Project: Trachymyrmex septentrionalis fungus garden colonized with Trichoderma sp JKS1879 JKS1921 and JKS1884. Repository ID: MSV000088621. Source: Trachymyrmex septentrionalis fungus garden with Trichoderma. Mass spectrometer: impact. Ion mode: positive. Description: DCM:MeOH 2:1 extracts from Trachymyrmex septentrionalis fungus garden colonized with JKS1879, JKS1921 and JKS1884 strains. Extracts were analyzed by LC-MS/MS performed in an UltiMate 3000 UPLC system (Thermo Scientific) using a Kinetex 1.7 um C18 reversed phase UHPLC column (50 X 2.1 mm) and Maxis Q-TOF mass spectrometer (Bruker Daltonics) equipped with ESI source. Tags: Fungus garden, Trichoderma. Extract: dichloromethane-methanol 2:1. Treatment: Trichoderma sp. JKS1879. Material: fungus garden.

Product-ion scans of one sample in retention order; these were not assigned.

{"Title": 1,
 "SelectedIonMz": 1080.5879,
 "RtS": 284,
 "ms2": [[1080.593, 1.000], [427.236, 0.023], [303.158, 0.018], [374.203, 0.016], [339.213, 0.016], [572.183, 0.014], [728.515, 0.014], [609.325, 0.013], [1077.567, 0.013], [702.724, 0.013], [369.069, 0.012], [322.239, 0.012], [657.352, 0.012], [708.180, 0.012], [931.516, 0.012], [407.291, 0.012], [282.185, 0.011], [424.253, 0.011], [477.121, 0.011], [797.426, 0.011], [196.062, 0.011], [593.331, 0.011]]}

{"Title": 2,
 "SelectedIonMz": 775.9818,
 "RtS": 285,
 "ms2": [[769.484, 1.000], [384.223, 0.809], [282.182, 0.690], [299.172, 0.689], [770.487, 0.438], [497.309, 0.395], [214.121, 0.360], [395.263, 0.337], [679.412, 0.258], [523.324, 0.234], [385.228, 0.215], [566.331, 0.210], [229.155, 0.208], [584.339, 0.206], [375.223, 0.188], [652.371, 0.155], [697.427, 0.141], [357.212, 0.139], [300.174, 0.137], [771.492, 0.118], [283.185, 0.114], [412.255, 0.106]]}

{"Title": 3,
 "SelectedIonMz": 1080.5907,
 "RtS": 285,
 "ms2": [[1080.586, 1.000], [245.134, 0.122], [483.259, 0.112], [525.282, 0.084], [177.060, 0.079], [293.173, 0.078], [622.033, 0.077], [531.300, 0.071], [372.216, 0.070], [239.073, 0.067], [752.664, 0.066], [121.126, 0.065], [517.127, 0.065], [305.069, 0.063], [527.263, 0.063], [592.259, 0.062], [553.036, 0.061], [591.320, 0.060], [290.029, 0.059], [492.130, 0.059], [595.208, 0.059], [228.130, 0.057]]}

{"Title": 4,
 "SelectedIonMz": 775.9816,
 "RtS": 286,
 "ms2": [[299.175, 1.000], [384.224, 0.872], [769.479, 0.746], [282.182, 0.738], [497.310, 0.445], [770.483, 0.438], [395.261, 0.420], [375.222, 0.297], [697.426, 0.282], [679.408, 0.279], [197.125, 0.250], [385.227, 0.224], [214.123, 0.219], [229.153, 0.216], [247.163, 0.197], [566.324, 0.196], [357.214, 0.185], [652.372, 0.176], [495.309, 0.173], [584.329, 0.167], [300.173, 0.156], [376.219, 0.153]]}

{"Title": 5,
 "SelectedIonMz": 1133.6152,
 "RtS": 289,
 "ms2": [[1133.614, 1.000], [622.027, 0.017], [1131.656, 0.016], [512.289, 0.015], [644.001, 0.013], [666.349, 0.012], [513.281, 0.011], [494.312, 0.011], [262.157, 0.010], [1005.521, 0.010], [668.349, 0.009], [813.255, 0.009], [213.125, 0.009], [241.096, 0.009], [843.399, 0.009], [336.134, 0.009], [561.249, 0.009], [1128.150, 0.009], [644.264, 0.009], [971.253, 0.009], [620.270, 0.008], [259.083, 0.008]]}

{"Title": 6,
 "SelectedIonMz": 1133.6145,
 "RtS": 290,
 "ms2": [[1133.614, 1.000], [644.012, 0.059], [513.293, 0.044], [300.131, 0.031], [244.133, 0.030], [249.189, 0.028], [409.127, 0.028], [309.057, 0.027], [424.117, 0.024], [289.213, 0.024], [485.330, 0.024], [277.149, 0.023], [540.341, 0.023], [544.258, 0.023], [818.017, 0.023], [291.119, 0.023], [427.235, 0.023], [666.215, 0.022], [656.458, 0.022], [361.200, 0.022], [485.207, 0.022], [425.345, 0.021]]}

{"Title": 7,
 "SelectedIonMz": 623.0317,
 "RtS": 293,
 "ms2": [[540.005, 1.000], [623.032, 0.887], [477.989, 0.363], [558.015, 0.283], [475.993, 0.227], [393.969, 0.211], [455.986, 0.195], [413.975, 0.143], [415.972, 0.132], [331.953, 0.115], [541.006, 0.105], [351.958, 0.086], [289.943, 0.059], [457.982, 0.048], [269.938, 0.047], [353.955, 0.046], [287.947, 0.044], [291.939, 0.042], [329.958, 0.038], [395.966, 0.038], [559.017, 0.037], [333.949, 0.036]]}

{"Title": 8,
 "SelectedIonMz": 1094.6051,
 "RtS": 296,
 "ms2": [[1092.671, 1.000], [1094.606, 0.276], [1091.636, 0.011], [514.297, 0.010]]}

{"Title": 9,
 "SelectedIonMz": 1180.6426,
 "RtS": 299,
 "ms2": [[427.234, 1.000], [1180.639, 0.538], [512.290, 0.528], [1120.597, 0.429], [1119.626, 0.392], [583.324, 0.266], [524.285, 0.215], [428.233, 0.210], [342.178, 0.201], [1121.616, 0.192], [668.371, 0.181], [671.359, 0.132], [513.297, 0.128], [1121.570, 0.109], [753.454, 0.102], [510.296, 0.100], [574.342, 0.096], [399.243, 0.096], [753.420, 0.093], [183.124, 0.091], [669.375, 0.091], [584.333, 0.089]]}

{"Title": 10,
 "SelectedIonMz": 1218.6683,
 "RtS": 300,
 "ms2": [[1218.669, 1.000], [1165.621, 0.072], [427.227, 0.056], [104.111, 0.047], [1215.674, 0.031], [1166.602, 0.025], [1216.632, 0.024], [1216.694, 0.024], [574.329, 0.023], [552.323, 0.023], [618.315, 0.022], [1094.607, 0.022], [669.382, 0.021], [1200.928, 0.021], [1204.625, 0.021], [665.346, 0.020], [574.270, 0.019], [294.074, 0.019], [347.189, 0.019], [459.227, 0.018], [518.317, 0.018], [626.193, 0.018]]}

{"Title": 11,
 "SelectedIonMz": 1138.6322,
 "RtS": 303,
 "ms2": [[1080.590, 1.000], [1081.591, 0.617], [1082.595, 0.201], [1083.605, 0.060], [1136.615, 0.055], [440.251, 0.044], [1138.629, 0.041], [738.418, 0.033], [355.194, 0.028], [653.359, 0.027], [707.379, 0.019], [512.272, 0.019], [388.220, 0.018], [574.312, 0.017], [1081.458, 0.017], [851.505, 0.015], [1080.405, 0.014], [441.256, 0.014], [739.418, 0.013], [1080.290, 0.012], [654.367, 0.012], [622.030, 0.011]]}

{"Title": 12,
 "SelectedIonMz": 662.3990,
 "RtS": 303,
 "ms2": [[339.167, 1.000], [452.251, 0.958], [282.181, 0.924], [270.145, 0.586], [470.262, 0.429], [199.109, 0.418], [357.179, 0.386], [395.265, 0.316], [283.185, 0.269], [453.251, 0.237], [555.311, 0.214], [340.170, 0.165], [357.212, 0.129], [652.362, 0.120], [197.131, 0.115], [169.134, 0.103], [471.265, 0.099], [556.314, 0.094], [375.215, 0.088], [454.246, 0.084], [200.109, 0.079], [258.110, 0.076]]}

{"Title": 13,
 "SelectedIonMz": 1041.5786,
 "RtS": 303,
 "ms2": [[374.207, 1.000], [512.287, 0.395], [427.234, 0.326], [289.155, 0.213], [375.210, 0.202], [471.258, 0.189], [583.327, 0.176], [268.167, 0.173], [339.200, 0.135], [668.376, 0.123], [618.332, 0.103], [424.253, 0.102], [346.212, 0.100], [428.236, 0.094], [342.181, 0.090], [513.288, 0.087], [472.258, 0.071], [669.374, 0.068], [584.326, 0.061], [245.131, 0.058], [217.136, 0.051], [382.133, 0.049]]}

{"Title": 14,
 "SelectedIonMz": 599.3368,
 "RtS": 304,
 "ms2": [[175.088, 1.000], [268.165, 0.620], [427.231, 0.519], [358.177, 0.465], [583.327, 0.394], [339.202, 0.383], [512.287, 0.338], [156.105, 0.317], [245.131, 0.312], [342.182, 0.299], [128.111, 0.296], [260.139, 0.285], [424.250, 0.204], [183.113, 0.134], [359.175, 0.132], [511.327, 0.132], [443.230, 0.131], [513.287, 0.127], [428.240, 0.127], [584.326, 0.124], [155.121, 0.116], [217.134, 0.106]]}

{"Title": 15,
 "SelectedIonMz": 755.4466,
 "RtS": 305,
 "ms2": [[268.165, 1.000], [583.323, 0.647], [245.131, 0.643], [512.290, 0.487], [339.199, 0.442], [427.236, 0.396], [382.241, 0.250], [467.283, 0.247], [183.113, 0.243], [424.249, 0.231], [584.328, 0.203], [283.169, 0.188], [755.446, 0.187], [428.237, 0.174], [342.173, 0.168], [113.100, 0.160], [217.126, 0.159], [425.241, 0.158], [184.120, 0.145], [198.152, 0.139], [598.307, 0.139], [155.118, 0.127]]}

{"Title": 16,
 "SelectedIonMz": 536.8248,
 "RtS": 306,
 "ms2": [[269.186, 1.000], [212.166, 0.596], [152.076, 0.554], [368.252, 0.431], [299.171, 0.258], [340.258, 0.257], [265.158, 0.215], [322.179, 0.177], [184.172, 0.175], [270.189, 0.173], [356.192, 0.168], [453.307, 0.140], [407.231, 0.119], [129.106, 0.112], [328.194, 0.106], [271.140, 0.103], [369.256, 0.090], [242.150, 0.090], [213.168, 0.086], [441.280, 0.084], [469.278, 0.082], [184.074, 0.080]]}

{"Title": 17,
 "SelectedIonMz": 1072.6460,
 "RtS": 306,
 "ms2": [[453.306, 1.000], [751.470, 0.615], [368.253, 0.552], [666.418, 0.503], [567.350, 0.432], [454.310, 0.294], [620.347, 0.254], [667.421, 0.247], [752.475, 0.217], [808.495, 0.176], [510.327, 0.168], [921.584, 0.166], [407.229, 0.163], [568.355, 0.163], [340.260, 0.113], [809.500, 0.112], [563.324, 0.111], [322.179, 0.106], [369.258, 0.105], [861.488, 0.103], [269.186, 0.097], [469.274, 0.094]]}

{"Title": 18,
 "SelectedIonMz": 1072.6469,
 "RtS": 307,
 "ms2": [[453.305, 1.000], [751.474, 0.695], [666.420, 0.552], [368.254, 0.459], [567.349, 0.429], [454.310, 0.373], [510.330, 0.304], [620.342, 0.294], [667.420, 0.238], [752.477, 0.221], [340.260, 0.207], [568.356, 0.204], [808.496, 0.197], [407.230, 0.172], [921.569, 0.158], [265.158, 0.120], [511.337, 0.108], [540.307, 0.098], [506.301, 0.096], [922.588, 0.096], [809.498, 0.087], [563.315, 0.086]]}

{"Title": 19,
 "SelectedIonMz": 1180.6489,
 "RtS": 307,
 "ms2": [[1180.646, 1.000], [1176.657, 0.316], [1177.644, 0.302], [427.232, 0.301], [512.288, 0.145], [1178.645, 0.144], [428.232, 0.111], [583.324, 0.106], [668.373, 0.081], [671.358, 0.072], [513.287, 0.066], [424.262, 0.055], [524.288, 0.050], [939.514, 0.046], [514.299, 0.042], [342.179, 0.041], [755.474, 0.040], [756.445, 0.039], [511.335, 0.038], [343.183, 0.036], [339.200, 0.035], [1095.623, 0.035]]}

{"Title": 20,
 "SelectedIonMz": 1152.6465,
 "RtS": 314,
 "ms2": [[1094.605, 1.000], [1095.609, 0.675], [1096.613, 0.254], [1150.634, 0.222], [1152.641, 0.068], [1097.612, 0.049], [707.387, 0.017]]}

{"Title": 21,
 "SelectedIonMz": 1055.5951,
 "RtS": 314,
 "ms2": [[388.222, 1.000], [512.288, 0.410], [427.234, 0.336], [583.323, 0.291], [389.225, 0.243], [303.171, 0.228], [485.275, 0.184], [668.375, 0.170], [513.290, 0.167], [268.165, 0.158], [339.202, 0.149], [632.344, 0.121], [424.254, 0.105], [584.325, 0.093], [486.278, 0.087], [245.129, 0.080], [360.228, 0.079], [120.086, 0.079], [428.236, 0.074], [669.379, 0.068], [342.178, 0.062], [304.175, 0.051]]}

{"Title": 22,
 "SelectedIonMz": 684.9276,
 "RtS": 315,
 "ms2": [[301.174, 1.000], [400.244, 0.933], [244.156, 0.621], [485.296, 0.615], [216.161, 0.401], [299.172, 0.281], [469.278, 0.264], [384.223, 0.243], [283.163, 0.243], [356.192, 0.212], [597.343, 0.183], [401.240, 0.174], [413.219, 0.148], [455.262, 0.144], [372.246, 0.135], [367.209, 0.132], [599.352, 0.130], [441.279, 0.126], [385.225, 0.123], [118.129, 0.123], [486.298, 0.122], [554.327, 0.120]]}

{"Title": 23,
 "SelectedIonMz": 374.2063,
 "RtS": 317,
 "ms2": [[120.085, 1.000], [292.200, 0.286], [302.183, 0.242], [114.096, 0.160], [293.187, 0.137], [209.127, 0.116], [275.178, 0.099], [218.129, 0.089], [102.101, 0.046], [208.137, 0.041], [303.194, 0.039], [219.104, 0.038], [229.157, 0.038], [107.066, 0.034], [359.289, 0.034], [213.089, 0.032], [163.118, 0.031], [210.113, 0.031], [121.083, 0.030], [147.118, 0.030], [358.254, 0.030], [97.073, 0.029]]}

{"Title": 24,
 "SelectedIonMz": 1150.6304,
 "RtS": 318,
 "ms2": [[1150.635, 1.000], [1094.600, 0.042], [1095.622, 0.028], [303.165, 0.007], [669.362, 0.007], [367.208, 0.006], [777.419, 0.005]]}

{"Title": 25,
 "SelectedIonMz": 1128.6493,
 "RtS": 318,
 "ms2": [[374.206, 1.000], [512.288, 0.568], [427.234, 0.398], [618.327, 0.262], [375.212, 0.254], [583.321, 0.244], [668.378, 0.202], [471.256, 0.195], [513.290, 0.190], [268.164, 0.173], [511.321, 0.171], [755.444, 0.155], [289.154, 0.154], [428.236, 0.120], [245.128, 0.117], [339.201, 0.113], [669.380, 0.113], [885.486, 0.112], [584.332, 0.108], [424.256, 0.107], [619.339, 0.098], [1041.583, 0.094]]}

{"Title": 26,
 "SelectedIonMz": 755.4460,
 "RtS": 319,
 "ms2": [[268.166, 1.000], [427.234, 0.786], [245.130, 0.674], [583.323, 0.649], [339.203, 0.592], [512.286, 0.461], [342.181, 0.398], [755.447, 0.308], [424.255, 0.293], [183.114, 0.276], [668.377, 0.260], [428.238, 0.223], [511.322, 0.217], [217.134, 0.211], [269.167, 0.211], [584.328, 0.199], [513.288, 0.189], [155.121, 0.134], [669.377, 0.134], [340.204, 0.115], [498.268, 0.105], [341.182, 0.097]]}

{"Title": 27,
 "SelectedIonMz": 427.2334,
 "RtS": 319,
 "ms2": [[159.094, 1.000], [160.096, 0.114], [187.088, 0.112], [130.068, 0.083], [132.085, 0.076], [128.110, 0.065], [156.105, 0.032], [188.089, 0.018], [244.139, 0.017], [169.080, 0.012], [225.125, 0.012], [142.071, 0.012], [161.100, 0.011], [170.062, 0.011]]}

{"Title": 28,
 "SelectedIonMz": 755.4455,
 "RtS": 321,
 "ms2": [[268.165, 1.000], [427.233, 0.762], [245.129, 0.636], [583.324, 0.627], [339.201, 0.536], [512.284, 0.491], [183.114, 0.372], [342.182, 0.347], [424.252, 0.253], [668.377, 0.226], [428.237, 0.207], [217.134, 0.185], [755.449, 0.166], [584.328, 0.147], [155.121, 0.146], [513.289, 0.141], [511.323, 0.122], [269.167, 0.107], [340.206, 0.100], [399.236, 0.100], [669.379, 0.094], [246.130, 0.091]]}

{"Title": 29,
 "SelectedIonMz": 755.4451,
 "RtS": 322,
 "ms2": [[268.166, 1.000], [427.233, 0.824], [583.325, 0.669], [339.201, 0.655], [245.130, 0.640], [437.192, 0.524], [512.287, 0.320], [183.114, 0.276], [342.181, 0.264], [438.196, 0.253], [428.238, 0.251], [424.254, 0.247], [217.135, 0.236], [668.377, 0.228], [155.121, 0.213], [584.322, 0.205], [513.290, 0.170], [340.206, 0.125], [343.173, 0.117], [399.242, 0.113], [269.169, 0.108], [511.320, 0.089]]}

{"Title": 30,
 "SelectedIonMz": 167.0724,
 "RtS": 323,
 "ms2": [[121.033, 1.000], [95.055, 0.421], [123.048, 0.356], [151.079, 0.109], [111.048, 0.092], [122.037, 0.079], [149.059, 0.058], [150.068, 0.028], [124.053, 0.024], [139.045, 0.024], [96.052, 0.023], [122.074, 0.017], [141.046, 0.012], [105.074, 0.012], [131.053, 0.011], [112.042, 0.011], [116.997, 0.010]]}
